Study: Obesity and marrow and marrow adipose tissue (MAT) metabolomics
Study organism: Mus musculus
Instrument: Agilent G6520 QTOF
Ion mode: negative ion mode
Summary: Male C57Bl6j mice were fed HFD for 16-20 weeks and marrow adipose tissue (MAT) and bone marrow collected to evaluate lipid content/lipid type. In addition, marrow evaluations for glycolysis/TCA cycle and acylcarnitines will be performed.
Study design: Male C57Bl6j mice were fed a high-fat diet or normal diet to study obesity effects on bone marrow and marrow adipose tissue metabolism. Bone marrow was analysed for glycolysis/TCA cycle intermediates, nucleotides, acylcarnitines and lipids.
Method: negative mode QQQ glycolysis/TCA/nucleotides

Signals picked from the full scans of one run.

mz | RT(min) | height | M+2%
688.530 | 2.36 | 8.7e2 | -
616.473 | 2.37 | 2.9e3 | -
564.337 | 2.37 | 2.8e3 | -
459.252 | 2.37 | 2.4e3 | -
659.514 | 2.37 | 1.6e3 | -
511.323 | 2.37 | 1.6e3 | -
460.256 | 2.37 | 1.3e3 | -
571.350 | 2.37 | 9.8e2 | -
574.318 | 2.37 | 9.3e2 | -
407.223 | 2.37 | 9.0e2 | -
546.311 | 2.39 | 1.7e3 | -
497.302 | 2.39 | 8.7e2 | -
398.938 | 2.41 | 3.2e3 | -
157.123 | 2.41 | 1.0e3 | -
588.266 | 2.42 | 1.6e3 | -
327.235 | 2.47 | 1.3e3 | -
321.211 | 2.49 | 3.1e3 | -
381.237 | 2.49 | 2.9e3 | -
492.334 | 2.49 | 2.8e3 | -
351.222 | 2.49 | 2.2e3 | -
395.250 | 2.49 | 1.9e3 | -
425.256 | 2.49 | 1.7e3 | -
475.353 | 2.49 | 1.5e3 | -
446.333 | 2.51 | 1.7e3 | -
293.063 | 2.51 | 1.5e3 | -
472.346 | 2.51 | 1.5e3 | -
522.272 | 2.51 | 1.1e3 | -
546.321 | 2.51 | 9.2e2 | -
538.265 | 2.52 | 3.3e3 | -
323.192 | 2.52 | 2.4e3 | -
778.518 | 2.52 | 1.5e3 | -
485.284 | 2.52 | 1.4e3 | -
411.243 | 2.52 | 1.4e3 | -
455.272 | 2.52 | 1.1e3 | -
456.268 | 2.52 | 9.5e2 | -
242.173 | 2.52 | 7.9e2 | -
397.225 | 2.54 | 2.1e3 | -
460.288 | 2.54 | 1.4e3 | -
441.240 | 2.54 | 1.3e3 | -
574.214 | 2.54 | 1.0e3 | -
283.049 | 2.54 | 7.9e2 | -
558.241 | 2.56 | 3.1e3 | -
582.245 | 2.56 | 1.5e3 | -
560.251 | 2.56 | 1.3e3 | -
349.206 | 2.56 | 1.2e3 | -
370.896 | 2.57 | 2.4e3 | -
794.512 | 2.57 | 2.4e3 | -
558.321 | 2.57 | 2.2e3 | -
383.356 | 2.57 | 2.0e3 | -
293.066 | 2.57 | 1.8e3 | -
637.538 | 2.57 | 1.4e3 | -
552.219 | 2.57 | 1.3e3 | -
282.043 | 2.57 | 8.2e2 | -
611.525 | 2.59 | 3.3e3 | -
510.238 | 2.59 | 2.7e3 | 34
609.509 | 2.59 | 2.3e3 | -
635.526 | 2.59 | 1.8e3 | -
419.354 | 2.59 | 1.8e3 | -
633.510 | 2.59 | 1.5e3 | -
440.385 | 2.59 | 1.3e3 | -
431.115 | 2.59 | 1.3e3 | -
207.073 | 2.59 | 1.3e3 | -
310.151 | 2.59 | 1.2e3 | -
403.356 | 2.59 | 9.7e2 | -
547.169 | 2.59 | 9.4e2 | -
450.269 | 2.61 | 2.7e3 | -
415.340 | 2.61 | 1.5e3 | -
550.212 | 2.61 | 1.3e3 | -
583.494 | 2.61 | 1.2e3 | -
134.894 | 2.61 | 8.8e2 | -
377.342 | 2.62 | 2.3e3 | -
390.267 | 2.62 | 1.9e3 | -
434.371 | 2.62 | 1.2e3 | -
375.323 | 2.62 | 1.1e3 | -
383.144 | 2.62 | 1.1e3 | -
321.186 | 2.62 | 9.7e2 | -
389.339 | 2.64 | 2.2e3 | -
431.355 | 2.64 | 1.8e3 | -
387.326 | 2.64 | 1.4e3 | -
569.254 | 2.64 | 1.0e3 | -
269.086 | 2.64 | 8.4e2 | -
388.324 | 2.64 | 8.0e2 | -
363.327 | 2.66 | 2.8e3 | -
240.979 | 2.66 | 2.6e3 | -
384.953 | 2.66 | 2.3e3 | -
516.276 | 2.66 | 1.3e3 | -
451.385 | 2.66 | 1.1e3 | -
555.245 | 2.66 | 9.0e2 | -
407.252 | 2.66 | 8.5e2 | -
471.341 | 2.66 | 8.3e2 | -
385.311 | 2.66 | 8.2e2 | -
245.062 | 2.66 | 8.0e2 | -
433.358 | 2.67 | 2.8e3 | -
386.238 | 2.67 | 2.6e3 | -
362.237 | 2.67 | 2.5e3 | -
506.325 | 2.67 | 1.9e3 | -
459.356 | 2.67 | 1.0e3 | -
493.304 | 2.69 | 2.3e3 | -
445.345 | 2.69 | 1.3e3 | -
448.361 | 2.69 | 1.0e3 | -
361.311 | 2.69 | 9.8e2 | -
451.367 | 2.69 | 9.0e2 | -
505.308 | 2.69 | 8.3e2 | -
359.296 | 2.71 | 3.0e3 | -
419.348 | 2.71 | 1.4e3 | -
499.376 | 2.71 | 1.4e3 | -
553.446 | 2.71 | 1.2e3 | -
227.199 | 2.71 | 1.2e3 | -
224.085 | 2.71 | 8.0e2 | -
323.295 | 2.72 | 2.8e3 | -
407.353 | 2.72 | 2.7e3 | -
323.170 | 2.72 | 1.5e3 | -
527.431 | 2.72 | 1.4e3 | -
424.182 | 2.72 | 1.0e3 | -
180.060 | 2.72 | 7.9e2 | -
357.280 | 2.74 | 3.0e3 | -
355.276 | 2.74 | 2.6e3 | -
335.296 | 2.74 | 2.6e3 | -
883.537 | 2.74 | 1.8e3 | -
413.365 | 2.74 | 1.7e3 | -
427.378 | 2.74 | 1.7e3 | -
351.165 | 2.76 | 2.9e3 | -
395.352 | 2.76 | 1.8e3 | -
522.322 | 2.76 | 1.7e3 | -
539.343 | 2.77 | 1.5e3 | -
353.181 | 2.77 | 1.2e3 | -
88.040 | 2.77 | 8.6e2 | -
365.224 | 2.79 | 3.2e3 | -
259.030 | 2.79 | 2.4e3 | -
248.903 | 2.79 | 1.6e3 | -
425.202 | 2.79 | 1.2e3 | -
247.044 | 2.79 | 9.0e2 | -
463.331 | 2.81 | 3.0e3 | -
309.160 | 2.81 | 1.8e3 | -
399.347 | 2.81 | 1.3e3 | -
284.121 | 2.81 | 1.1e3 | -
168.990 | 2.81 | 1.1e3 | -
315.138 | 2.82 | 3.0e3 | -
509.313 | 2.82 | 2.0e3 | -
451.204 | 2.82 | 1.7e3 | -
398.206 | 2.82 | 1.7e3 | -
493.312 | 2.82 | 1.3e3 | -
537.333 | 2.82 | 1.3e3 | -
410.167 | 2.84 | 2.1e3 | -
807.506 | 2.84 | 2.0e3 | -
494.298 | 2.84 | 1.2e3 | -
523.315 | 2.84 | 1.2e3 | -
901.545 | 2.84 | 1.2e3 | -
328.116 | 2.84 | 1.1e3 | -
171.102 | 2.84 | 1.1e3 | -
467.306 | 2.84 | 1.0e3 | -
525.313 | 2.84 | 8.3e2 | -
437.057 | 2.85 | 3.0e3 | -
160.956 | 2.85 | 2.5e3 | -
495.286 | 2.85 | 2.3e3 | -
293.076 | 2.85 | 1.6e3 | -
162.954 | 2.85 | 1.5e3 | -
385.329 | 2.85 | 1.2e3 | -
809.520 | 2.85 | 1.1e3 | -
473.348 | 2.87 | 3.1e3 | 24
245.021 | 2.87 | 1.9e3 | -
538.346 | 2.87 | 1.5e3 | -
485.314 | 2.87 | 1.5e3 | -
319.230 | 2.87 | 1.2e3 | -
406.134 | 2.87 | 1.2e3 | -
245.017 | 2.89 | 2.1e3 | -
431.114 | 2.89 | 1.2e3 | -
364.230 | 2.89 | 1.2e3 | -
129.038 | 2.89 | 1.1e3 | -
119.035 | 2.90 | 3.1e3 | -
265.056 | 2.90 | 1.8e3 | -
259.244 | 2.90 | 9.2e2 | -
511.307 | 2.92 | 2.1e3 | -
611.231 | 2.92 | 1.6e3 | -
441.092 | 2.92 | 1.4e3 | -
425.358 | 2.92 | 1.2e3 | -
451.294 | 2.92 | 1.1e3 | -
428.134 | 2.92 | 1.1e3 | -
583.464 | 2.92 | 8.0e2 | -
133.066 | 2.94 | 1.5e3 | -
234.989 | 2.94 | 1.3e3 | -
613.245 | 2.94 | 1.0e3 | -
360.109 | 2.94 | 9.0e2 | -
145.060 | 2.94 | 8.0e2 | -
556.326 | 2.94 | 7.9e2 | -
361.238 | 2.95 | 1.9e3 | -
151.043 | 2.95 | 1.8e3 | -
411.328 | 2.95 | 1.7e3 | -
453.220 | 2.95 | 1.7e3 | -
536.337 | 2.95 | 1.4e3 | -
353.201 | 2.95 | 1.3e3 | -
373.240 | 2.95 | 8.6e2 | -
265.218 | 2.97 | 2.7e3 | -
251.040 | 2.97 | 2.2e3 | -
220.943 | 2.97 | 2.0e3 | -
455.373 | 2.97 | 2.0e3 | -
313.209 | 2.97 | 1.7e3 | -
429.132 | 2.97 | 1.6e3 | -
443.102 | 2.97 | 1.5e3 | -
624.264 | 2.97 | 1.5e3 | -
297.395 | 2.97 | 1.3e3 | -
626.283 | 2.97 | 1.2e3 | -
477.303 | 2.97 | 1.2e3 | -
372.312 | 2.97 | 1.0e3 | -
609.402 | 2.97 | 9.3e2 | -
342.264 | 2.99 | 1.6e3 | -
626.275 | 2.99 | 1.3e3 | -
328.120 | 2.99 | 1.2e3 | -
512.334 | 2.99 | 1.2e3 | -
497.296 | 2.99 | 1.2e3 | -
379.082 | 2.99 | 1.2e3 | -
225.021 | 2.99 | 1.1e3 | -
453.359 | 2.99 | 1.1e3 | -
531.290 | 2.99 | 1.1e3 | -
445.107 | 2.99 | 9.1e2 | -
417.288 | 3.00 | 2.3e3 | -
261.022 | 3.00 | 1.8e3 | -
207.139 | 3.00 | 1.7e3 | -
212.003 | 3.00 | 1.5e3 | -
263.017 | 3.00 | 1.3e3 | -
409.307 | 3.00 | 9.2e2 | -
555.336 | 3.00 | 8.7e2 | -
237.023 | 3.02 | 3.2e3 | -
379.209 | 3.02 | 2.2e3 | -
381.217 | 3.02 | 2.1e3 | -
225.025 | 3.02 | 1.7e3 | -
294.216 | 3.02 | 1.4e3 | -
447.139 | 3.02 | 1.1e3 | -
181.070 | 3.02 | 1.1e3 | -
585.344 | 3.02 | 8.7e2 | -
266.889 | 3.04 | 1.3e3 | -
397.005 | 3.05 | 2.1e3 | -
444.112 | 3.05 | 1.3e3 | -
247.172 | 3.05 | 1.2e3 | -
486.305 | 3.05 | 1.1e3 | -
189.125 | 3.07 | 9.7e2 | -
285.266 | 3.09 | 1.5e3 | -
443.212 | 3.09 | 1.3e3 | -
551.361 | 3.10 | 3.2e3 | -
500.292 | 3.10 | 1.3e3 | -
291.185 | 3.12 | 1.5e3 | -
375.124 | 3.12 | 1.4e3 | -
223.007 | 3.14 | 2.3e3 | -
77.040 | 3.14 | 1.5e3 | -
393.064 | 3.14 | 1.3e3 | -
466.296 | 3.14 | 9.8e2 | -
619.358 | 3.14 | 7.9e2 | -
123.045 | 3.15 | 2.3e3 | -
243.196 | 3.15 | 1.5e3 | -
353.192 | 3.15 | 1.4e3 | -
491.288 | 3.17 | 3.2e3 | -
242.997 | 3.17 | 1.5e3 | -
226.018 | 3.17 | 1.4e3 | -
635.239 | 3.17 | 1.0e3 | -
387.181 | 3.17 | 9.8e2 | -
447.307 | 3.17 | 8.4e2 | -
465.292 | 3.19 | 2.8e3 | -
175.038 | 3.19 | 1.9e3 | -
360.151 | 3.19 | 1.4e3 | -
129.127 | 3.19 | 1.2e3 | -
412.285 | 3.19 | 1.2e3 | -
129.043 | 3.19 | 8.9e2 | -
211.170 | 3.20 | 2.3e3 | -
286.186 | 3.20 | 1.4e3 | -
476.289 | 3.20 | 9.2e2 | -
619.271 | 3.20 | 9.2e2 | -
562.381 | 3.22 | 2.2e3 | -
231.137 | 3.22 | 9.5e2 | -
487.292 | 3.22 | 9.3e2 | -
328.237 | 3.22 | 9.0e2 | -
237.151 | 3.24 | 2.4e3 | -
239.167 | 3.24 | 1.8e3 | -
475.291 | 3.24 | 1.8e3 | -
515.309 | 3.24 | 1.5e3 | -
294.206 | 3.25 | 2.5e3 | -
395.199 | 3.27 | 1.1e3 | -
212.003 | 3.27 | 8.9e2 | -
486.303 | 3.29 | 1.5e3 | -
352.064 | 3.29 | 1.2e3 | -
411.288 | 3.29 | 1.0e3 | -
350.199 | 3.29 | 8.0e2 | -
244.073 | 3.30 | 1.6e3 | -
363.249 | 3.30 | 1.6e3 | -
395.060 | 3.30 | 1.1e3 | -
221.151 | 3.30 | 1.0e3 | -
204.079 | 3.30 | 9.2e2 | -
272.232 | 3.30 | 9.0e2 | -
349.201 | 3.32 | 3.0e3 | -
358.209 | 3.32 | 8.3e2 | -
431.317 | 3.34 | 3.1e3 | -
377.232 | 3.34 | 2.8e3 | -
157.037 | 3.34 | 1.7e3 | -
206.995 | 3.34 | 1.5e3 | -
317.127 | 3.34 | 1.2e3 | -
386.172 | 3.35 | 2.1e3 | -
362.239 | 3.35 | 1.6e3 | -
429.198 | 3.35 | 1.4e3 | -
286.188 | 3.35 | 8.6e2 | -
196.138 | 3.35 | 8.4e2 | -
376.223 | 3.37 | 1.4e3 | -
209.116 | 3.37 | 1.2e3 | -
401.206 | 3.37 | 9.4e2 | -
403.197 | 3.37 | 8.6e2 | -
360.226 | 3.39 | 3.2e3 | -
161.045 | 3.39 | 3.0e3 | -
311.157 | 3.39 | 2.1e3 | -
309.201 | 3.39 | 1.6e3 | -
379.246 | 3.39 | 1.5e3 | -
185.148 | 3.39 | 1.5e3 | -
269.090 | 3.39 | 9.6e2 | -
347.083 | 3.39 | 8.3e2 | -
185.119 | 3.40 | 2.8e3 | -
213.150 | 3.40 | 2.4e3 | -
505.268 | 3.40 | 1.2e3 | -
161.987 | 3.40 | 1.1e3 | -
328.232 | 3.40 | 1.1e3 | -
411.199 | 3.42 | 2.7e3 | -
249.027 | 3.42 | 1.7e3 | -
810.531 | 3.42 | 1.5e3 | -
456.262 | 3.42 | 8.6e2 | -
101.024 | 3.44 | 2.3e3 | -
373.197 | 3.44 | 2.3e3 | -
247.040 | 3.44 | 1.6e3 | -
294.213 | 3.44 | 1.3e3 | -
275.054 | 3.44 | 1.1e3 | -
199.033 | 3.44 | 9.5e2 | -
623.325 | 3.44 | 9.0e2 | -
338.242 | 3.44 | 8.8e2 | -
157.084 | 3.44 | 8.7e2 | -
216.165 | 3.44 | 8.3e2 | -
333.011 | 3.44 | 8.0e2 | -
131.036 | 3.45 | 1.5e3 | -
269.088 | 3.45 | 1.0e3 | -
159.117 | 3.47 | 3.1e3 | -
291.124 | 3.47 | 2.7e3 | -
163.066 | 3.47 | 1.3e3 | -
307.122 | 3.47 | 8.5e2 | -
71.014 | 3.48 | 1.4e3 | -
483.297 | 3.48 | 1.4e3 | -
244.070 | 3.48 | 1.3e3 | -
227.020 | 3.48 | 1.1e3 | -
317.117 | 3.48 | 1.0e3 | -
175.984 | 3.48 | 1.0e3 | -
216.168 | 3.48 | 9.2e2 | -
95.014 | 3.50 | 1.8e3 | -
585.325 | 3.50 | 1.1e3 | -
645.307 | 3.50 | 1.1e3 | -
180.100 | 3.50 | 9.7e2 | -
657.280 | 3.50 | 9.3e2 | -
638.329 | 3.50 | 9.0e2 | -
258.047 | 3.50 | 8.3e2 | -
291.127 | 3.52 | 3.0e3 | -
219.036 | 3.52 | 2.7e3 | -
207.073 | 3.52 | 1.9e3 | -
643.293 | 3.52 | 1.3e3 | -
347.196 | 3.52 | 1.3e3 | -
393.210 | 3.52 | 1.0e3 | -
220.119 | 3.53 | 1.8e3 | -
181.074 | 3.53 | 1.3e3 | -
211.137 | 3.53 | 1.1e3 | -
363.181 | 3.53 | 1.0e3 | -
255.374 | 3.53 | 8.7e2 | -
515.290 | 3.53 | 8.5e2 | -
247.043 | 3.55 | 1.8e3 | -
180.060 | 3.55 | 1.6e3 | -
353.090 | 3.55 | 9.9e2 | -
327.227 | 3.57 | 2.3e3 | -
547.171 | 3.58 | 2.0e3 | -
421.173 | 3.58 | 1.4e3 | -
249.028 | 3.58 | 1.4e3 | -
555.164 | 3.58 | 8.3e2 | -
391.211 | 3.60 | 1.7e3 | -
556.326 | 3.60 | 1.7e3 | -
307.118 | 3.60 | 1.6e3 | -
609.364 | 3.60 | 1.5e3 | 28
222.101 | 3.60 | 1.1e3 | -
555.157 | 3.62 | 9.8e2 | -
401.185 | 3.62 | 8.7e2 | -
222.029 | 3.62 | 8.3e2 | -
211.132 | 3.63 | 1.1e3 | -
167.107 | 3.65 | 3.0e3 | -
500.291 | 3.65 | 1.6e3 | -
376.220 | 3.65 | 1.1e3 | -
329.109 | 3.65 | 1.0e3 | -
283.033 | 3.65 | 9.9e2 | -
479.265 | 3.65 | 9.6e2 | -
347.188 | 3.65 | 8.2e2 | -
328.114 | 3.67 | 2.5e3 | -
293.011 | 3.67 | 2.1e3 | -
432.314 | 3.67 | 1.4e3 | -
465.281 | 3.67 | 8.6e2 | -
147.045 | 3.68 | 2.5e3 | -
276.000 | 3.68 | 1.5e3 | -
485.310 | 3.68 | 1.1e3 | -
121.102 | 3.68 | 1.0e3 | -
147.082 | 3.68 | 9.1e2 | -
295.011 | 3.68 | 8.8e2 | -
433.194 | 3.68 | 8.8e2 | -
391.208 | 3.70 | 2.2e3 | -
198.072 | 3.70 | 2.0e3 | -
